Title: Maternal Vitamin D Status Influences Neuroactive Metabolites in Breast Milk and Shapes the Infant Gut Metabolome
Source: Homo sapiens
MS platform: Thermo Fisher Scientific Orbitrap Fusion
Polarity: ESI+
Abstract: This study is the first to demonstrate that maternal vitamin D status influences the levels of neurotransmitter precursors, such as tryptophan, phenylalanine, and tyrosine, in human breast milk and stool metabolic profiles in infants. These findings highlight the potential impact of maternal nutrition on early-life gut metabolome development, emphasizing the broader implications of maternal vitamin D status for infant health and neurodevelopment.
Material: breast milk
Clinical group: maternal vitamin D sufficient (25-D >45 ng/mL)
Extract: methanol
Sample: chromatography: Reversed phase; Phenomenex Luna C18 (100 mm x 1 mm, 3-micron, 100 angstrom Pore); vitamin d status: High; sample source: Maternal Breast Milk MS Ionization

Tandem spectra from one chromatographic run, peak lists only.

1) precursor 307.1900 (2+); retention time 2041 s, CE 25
{"mz_values": [83.4326,104.0864,120.0622,123.0842,127.9454,173.5441,183.3402,202.0777,234.2621,244.0397,310.4712,314.3245,406.4456,504.3204,562.0807],
 "intensity_values": [2739,2788,3049,2590,3083,3887,3196,10000,2837,2717,2859,2629,2759,2820,2903]}

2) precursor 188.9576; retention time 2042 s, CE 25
{"mz_values": [70.0294,75.9709,77.1046,106.9045,147.9310,150.9324,150.9403,150.9550,162.1320,165.9416,172.1483],
 "intensity_values": [223,280,236,10000,3887,407,372,297,263,1005,215]}

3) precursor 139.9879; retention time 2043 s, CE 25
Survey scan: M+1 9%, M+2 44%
{"mz_values": [53.0522,68.7901,90.4781,107.5006,116.9718],
 "intensity_values": [3464,3867,3677,3782,10000]}

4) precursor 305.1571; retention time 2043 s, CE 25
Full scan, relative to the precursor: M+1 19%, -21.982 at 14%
{"mz_values": [82.0694,117.9250,118.9029,128.9584,150.9276,150.9359,202.0777,305.1572],
 "intensity_values": [1968,2013,1819,1544,1475,2817,5874,10000]}

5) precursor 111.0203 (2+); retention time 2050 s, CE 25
{"mz_values": [69.0448,84.3478,88.0043,88.5032,97.0095,99.5120,106.0148,108.5175,111.0202,115.9640,116.9718,117.5228,133.9748,138.9802,156.9908,160.2115,162.1349,167.5779,173.5473,202.0777,212.5436,221.3640],
 "intensity_values": [2529,983,836,1423,10000,2461,2651,6255,1736,4343,944,833,2166,1027,737,862,735,687,1453,2625,753,745]}

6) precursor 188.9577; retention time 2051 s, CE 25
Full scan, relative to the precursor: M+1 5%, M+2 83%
{"mz_values": [51.0212,55.9416,72.8782,81.1096,106.9045,147.8799,147.9309,150.9366,165.9416],
 "intensity_values": [185,176,188,196,10000,171,4736,333,1127]}

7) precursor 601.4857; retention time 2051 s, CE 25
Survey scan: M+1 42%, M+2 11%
{"mz_values": [81.0088,197.0116,198.9910,202.0777,213.0066,214.9859,215.9851,217.0013,229.0015,230.0016,230.9807,232.9963,236.0223,238.0016,247.0120,248.0124,248.9915,252.0176,255.8815,267.0900,268.0901,281.1057,282.1070,283.0848,297.1006,298.1012,299.0798],
 "intensity_values": [296,2285,1085,947,3811,3286,387,366,10000,880,528,2091,351,503,2681,299,785,1351,289,1543,306,2079,407,1592,1309,358,902]}

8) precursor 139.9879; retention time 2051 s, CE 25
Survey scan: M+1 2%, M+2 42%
{"mz_values": [64.9323,77.9450,116.9719],
 "intensity_values": [1893,1895,10000]}

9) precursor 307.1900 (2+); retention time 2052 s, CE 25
{"mz_values": [87.8207,88.0672,142.5992,173.5429,199.1919,202.0777,241.0619,552.8973,586.0444],
 "intensity_values": [2922,2612,3208,4417,2878,10000,2788,2949,3145]}

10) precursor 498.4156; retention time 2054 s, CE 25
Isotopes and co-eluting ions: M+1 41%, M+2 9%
{"mz_values": [153.0035,155.0191,171.0139,172.0138,173.0184,178.0350,194.0300,202.0777,221.1028,223.1180,239.1129,240.1139,246.1340,262.1292,389.2892,391.3058,392.3081,407.3004,408.3034,414.3219,457.3885,475.3996,476.4020,498.4157],
 "intensity_values": [302,1814,10000,599,145,280,1271,248,275,1074,5625,649,174,707,141,2878,698,953,214,302,240,8584,2737,300]}

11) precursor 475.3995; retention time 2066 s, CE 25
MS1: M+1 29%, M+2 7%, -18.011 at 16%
{"mz_values": [87.9366,155.0190,171.0139,191.1538,194.0300,196.1030,202.0777,223.1175,239.1132,240.1129,262.1295,290.9120,332.1888,368.3587,391.3058,392.3068,399.9499,407.2991,475.4005],
 "intensity_values": [335,778,6646,335,898,357,1296,694,3762,329,913,349,337,358,2061,403,358,491,10000]}

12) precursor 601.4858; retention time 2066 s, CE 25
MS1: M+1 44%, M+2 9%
{"mz_values": [88.0757,91.9266,197.0117,202.0777,213.0069,214.9858,229.0013,230.0017,230.9810,237.0231,247.0117,267.0903,281.1056,283.0847,297.1013,503.5677,508.0988,601.4858],
 "intensity_values": [87,87,247,354,412,533,1324,106,109,120,162,303,417,300,176,106,98,10000]}
